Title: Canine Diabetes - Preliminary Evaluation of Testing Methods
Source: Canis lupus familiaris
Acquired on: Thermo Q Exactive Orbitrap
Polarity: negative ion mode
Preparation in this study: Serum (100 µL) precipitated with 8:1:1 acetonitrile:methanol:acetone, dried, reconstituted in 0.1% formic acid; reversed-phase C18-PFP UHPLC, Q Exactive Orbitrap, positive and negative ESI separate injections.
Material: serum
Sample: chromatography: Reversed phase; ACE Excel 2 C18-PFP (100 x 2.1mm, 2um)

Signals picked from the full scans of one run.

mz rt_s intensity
323.9796 495 9.7e4
188.0932 495 2.0e5
271.9578 495 1.3e5
296.9796 495 1.1e5
427.0579 496 2.0e5
347.9768 496 2.0e5
409.9475 496 8.5e4
202.1085 496 2.5e5
157.0872 496 9.1e4
322.0242 496 3.4e5
228.0431 496 2.3e5
250.0252 496 2.0e5
385.1402 496 1.7e5
328.0410 496 1.3e5
236.9528 496 1.3e5
172.8676 496 1.1e5
74.0240 496 2.8e5
227.0856 496 1.2e5
390.0119 496 7.9e4
230.9967 497 4.5e5
230.1030 497 1.6e5
427.2334 498 9.0e4
156.9755 498 9.8e4
332.1251 498 1.4e5
88.0036 499 1.7e5
447.2235 499 1.3e5
211.0248 499 8.8e4
318.1378 499 1.3e5
119.9470 499 9.6e4
288.0989 500 3.2e5
247.1186 500 1.7e5
202.1085 500 1.5e5
245.0123 501 2.6e5
213.9638 501 1.3e5
184.0977 502 1.4e5
171.0663 502 2.0e5
194.0457 502 8.2e4
308.1172 502 2.2e5
98.0245 502 1.0e5
543.2809 503 3.6e5
166.9243 503 1.9e5
292.1224 503 9.3e4
276.1273 503 8.9e4
236.0927 505 5.3e5
180.9731 505 4.4e5
203.0827 505 1.4e5
129.9758 505 9.9e4
176.0717 505 7.9e4
92.0250 505 1.4e5
186.1135 505 9.8e4
186.0772 505 8.6e4
217.1080 505 3.4e5
202.1086 505 3.2e5
207.0774 506 3.9e5
164.0718 506 2.7e5
187.0071 506 3.7e5
75.0265 506 4.3e5
293.0158 506 1.8e5
190.0510 507 3.1e5
334.0277 507 4.7e5
195.0662 507 3.5e5
340.0446 507 2.9e5
431.1290 507 2.4e5
220.0648 507 1.6e5
289.0489 507 9.5e4
75.0266 507 6.3e5
262.0284 507 3.6e5
84.0449 507 3.1e5
409.1471 507 2.5e5
240.0468 507 1.6e5
402.0152 507 1.2e5
314.8829 507 6.3e5
215.0327 508 1.0e5
289.0380 508 1.4e5
233.0430 509 5.2e5
186.1135 509 2.6e5
361.2232 510 1.3e5
223.0143 510 1.2e5
295.0132 510 1.2e5
170.8333 510 9.4e4
164.8361 510 5.2e5
114.0194 510 4.7e5
322.0517 510 3.7e5
158.8467 510 1.1e5
115.0034 511 6.4e5
316.0348 511 5.5e5
487.1545 511 4.9e5
290.0411 511 3.7e5
384.0225 511 1.8e5
257.9340 511 1.6e5
71.0131 511 1.2e5
509.1360 511 8.3e4
362.0405 511 1.1e5
126.8811 511 1.2e5
128.8781 511 8.0e4
184.0978 511 3.4e5
170.8709 511 2.1e5
172.8679 511 1.3e5
273.0438 512 5.5e5
203.0019 512 2.8e5
